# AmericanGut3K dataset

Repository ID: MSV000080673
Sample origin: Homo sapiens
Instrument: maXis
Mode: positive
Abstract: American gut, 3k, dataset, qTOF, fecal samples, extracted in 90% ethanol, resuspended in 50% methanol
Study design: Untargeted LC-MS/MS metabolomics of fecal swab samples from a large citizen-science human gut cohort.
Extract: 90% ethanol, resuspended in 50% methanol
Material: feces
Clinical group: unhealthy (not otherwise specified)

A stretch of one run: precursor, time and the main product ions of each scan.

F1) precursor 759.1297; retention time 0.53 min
          m/z интенсивность
     622.0298           100
     138.0910            41
     121.0643            28
     623.0315            10
     539.9991             6

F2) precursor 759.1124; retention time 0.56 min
          m/z интенсивность
     622.0276           100
     138.0912            40
     121.0645            26
     623.0316            14
     624.0300             6
     540.0193             5

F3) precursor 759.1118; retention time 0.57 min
          m/z интенсивность
     622.0264           100
     138.0913            41
     121.0647            24
     623.0316            12
     139.0953             7
     540.0005             4

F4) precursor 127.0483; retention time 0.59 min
          m/z интенсивность
     127.0495           100
      84.9586            18
     110.0264            14
      86.9661             4

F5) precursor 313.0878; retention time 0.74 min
          m/z интенсивность
     313.0910           100
     183.0625            16
     311.1147            16
     209.1339            11
     154.0830            10
     235.0538             9
     135.0127             9
     143.9937             8
     201.0444             8
     207.0131             8
     267.0110             7
     123.0569             7
     223.1208             7
     247.0527             7
     237.0708             6
     260.0789             6
     289.0169             6
     264.1415             5

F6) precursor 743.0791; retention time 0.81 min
          m/z интенсивность
     644.0134           100
     645.0016            19
     644.0629            13
     142.0689            11
     345.3843            10
     579.2911            10
     643.9171            10
     390.8631            10
     571.1118             9
     437.2058             9
     324.0689             9
     488.1758             9
     532.6972             9
     681.2440             9
     428.9688             8
     558.0269             8
     516.9717             7
     562.2308             7

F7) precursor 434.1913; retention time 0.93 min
          m/z интенсивность
     434.1881           100
     218.0976             8
     217.1898             6
     169.0993             6
     392.1805             6
     367.4527             5
     220.9370             5
     272.1630             5
     223.9114             5
     375.2364             5
     266.2007             4
     127.0862             4
     145.0291             4
     186.0845             4
     219.9545             4
     201.0730             4
     229.1255             4
     329.1665             4

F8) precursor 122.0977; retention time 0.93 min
          m/z интенсивность
     122.0963           100
      93.0679             6
      92.0588             6

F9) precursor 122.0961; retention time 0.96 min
          m/z интенсивность
     122.0966           100
     104.0564             3

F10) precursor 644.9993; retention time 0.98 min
          m/z интенсивность
     404.9405           100
     242.8743            93
     563.8759            76
     641.4843            72
     494.3213            69
     519.0533            69
     506.8389            66
     583.0908            66
     608.2919            66
     622.0184            59
     297.0116            55
     634.4204            55

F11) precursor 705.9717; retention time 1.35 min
          m/z интенсивность
     644.0079           100
     645.0355            16
     252.8679            11
     439.8362            11
     488.1748            10
     613.7896            10
     241.0191            10
     602.0161             9
     613.0311             9
     460.9799             9
     537.9998             9
     633.0275             9
     357.1771             8
     644.9662             8
     331.9575             7
     405.9395             7
     508.3789             7
     520.5523             7

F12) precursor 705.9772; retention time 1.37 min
          m/z интенсивность
     644.0114           100
     582.0214            17
     645.0062            15
     602.0159            13
     414.9856            10
     249.9619             9
     297.9808             9
     482.7214             9
     553.8967             9
     541.0043             9
     603.0297             8
     393.9621             7
     571.0338             7
     681.8095             7
     685.9777             7
      83.0225             7
     243.9341             6
     327.9552             6
